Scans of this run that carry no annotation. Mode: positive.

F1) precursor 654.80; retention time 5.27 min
**main peaks (> 25 %)** 596.4164	610.3212	618.2043	636.3080	637.2653	638.2593
**other peaks (≤ 25 %)** 376.2707	518.2406	522.0656	523.3712	538.1376	539.0056	540.2502	541.3130	574.4205	576.1526	582.2931	583.7991	594.0195	595.0388	597.1534	598.1581	609.2681	611.4329	612.1647	616.1749	624.4579	646.1859

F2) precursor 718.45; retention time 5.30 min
**main peaks (> 25 %)** 534.1523	603.1984	604.1871	657.0273	659.3655	660.3937	673.1416	681.4661	699.4230	700.2684	701.2762
**other peaks (≤ 25 %)** 443.1930	533.3535	535.2737	599.4164	602.1309	621.3751	631.2764	632.4077	639.3634	640.1627	646.2687	661.3253	674.2821	676.3506	679.1679	682.3156	688.7820

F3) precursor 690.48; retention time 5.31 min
**main peaks (> 25 %)** 527.3301	561.6010	571.5641	574.4771	629.2408	631.2711	632.3179	645.4923	646.3643	651.8865	652.9894	654.0579	671.4019	672.3213	673.1628
**other peaks (≤ 25 %)** 509.1140	524.2487	535.3495	560.4056	572.3694	573.5616	612.1829	616.3032	619.1533	621.2286	633.2471	644.8222	647.2518

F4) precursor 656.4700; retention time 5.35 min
**main peaks (> 25 %)** 542.2111	597.2787	611.3081	619.4465	637.4135	638.2662
**other peaks (≤ 25 %)** 501.3657	524.1342	525.1713	538.5377	539.4009	540.2771	541.2507	543.4843	558.7443	560.2423	581.4052	595.5646	596.3186	598.4565	599.4692	612.2904	613.2039	614.2916	617.2329	625.3233	627.5484	639.5043

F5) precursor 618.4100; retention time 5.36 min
**main peaks (> 25 %)** 497.7444	502.0307	557.5316	559.5307	560.3350	572.9806	581.2952	582.4756	587.2570	599.3042	600.3322
**other peaks (≤ 25 %)** 488.4114	503.5169	520.3217	521.3175	537.3365	538.5128	558.6641	561.1324	564.2991	573.7264	574.5060	575.5483	577.8195	579.9283	588.7961	601.3198	608.9726

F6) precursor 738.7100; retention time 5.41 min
**main peaks (> 25 %)** 665.4644	666.2803
**other peaks (≤ 25 %)** 526.2942	538.3800	617.4498	621.3260	622.1950	623.1852	624.2040	640.3070	660.3412	664.4199	667.4080	678.2057	679.3467	680.5149	693.3010	694.1957	695.2209	709.3513	710.3577	719.3257	720.2533	721.1973

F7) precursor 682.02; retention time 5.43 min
**main peaks (> 25 %)** 498.2280	584.3652	623.3527	637.2538	638.2467	663.2489	664.3419
**other peaks (≤ 25 %)** 494.4041	499.2392	516.2180	517.1079	555.3618	561.5020	563.2577	565.2592	567.3319	568.3271	585.1309	610.3582	611.4158	621.5714	622.6179	624.3246	636.1525	639.3766	644.6409	645.4989	665.3468

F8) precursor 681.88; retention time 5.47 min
**main peaks (> 25 %)** 554.6443	562.7349	564.2307	564.8672	622.6992	623.4138	638.3765	643.1912	645.2523	662.4780	663.2734	664.3132
**other peaks (≤ 25 %)** 444.9686	543.3603	560.9120	561.5475	565.9274	568.0054	581.5375	584.2574	612.6716	621.3098	624.3158	634.6605	637.2303	639.2581	644.6355	651.3917

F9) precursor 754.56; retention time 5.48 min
**main peaks (> 25 %)** 736.3501	737.3005
**other peaks (≤ 25 %)** 621.3467	622.4037	631.5387	633.5598	639.3817	681.2519	682.4352	695.3757	709.1837	710.3938	735.6570	738.3737

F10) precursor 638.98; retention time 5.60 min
**main peaks (> 25 %)** 362.2415	440.2656	520.1138	521.9778	524.2247	525.2234	560.2026	578.2981	580.2244	593.2373	594.2505	602.1911	610.2369	620.1948	621.2762	622.3651
**other peaks (≤ 25 %)** 507.2450	522.9546	540.0106	564.3731	566.0734	567.3206	577.3489	581.1985	595.1912	608.4485	611.3447	629.7097

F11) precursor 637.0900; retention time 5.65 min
**main peaks (> 25 %)** 518.4484	520.2905	522.2939	562.3364	577.6396	578.3175	579.1762	592.4652	593.3232	600.4136	601.2939	609.3130	617.6379	618.3945	619.4026
**other peaks (≤ 25 %)** 500.5500	516.5338	521.4229	523.2749	545.6968	564.6548	565.4187	576.2042	581.4652	594.3461	598.4184	599.6543	608.0242

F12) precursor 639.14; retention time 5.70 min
**main peaks (> 25 %)** 507.0635	524.2740	525.3644	560.0532	580.2983	593.2338	594.2788	595.3566	610.4011	620.2692	621.2902	622.2198
**other peaks (≤ 25 %)** 362.2737	440.2904	500.5008	521.1777	523.1744	536.8940	541.5982	566.3891	576.3276	578.3005	581.2092	582.1802	596.3214	602.3189	611.3104	616.8153

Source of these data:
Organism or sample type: Pseudoalteromonas sp. OT59
MS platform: LTQ FT
Study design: Co-culture of the marine bacterium Pseudoalteromonas sp. OT59 with the fungus Penicillium citrinum, compared with each monoculture. MS/MS molecular networking is used to find metabolite classes such as alteramides, citrinin and citrinadins.
Sample: treatment: monoculture
Dataset: Interaction between Pseudoalteromonas sp OT59 and Penicillium citrinum
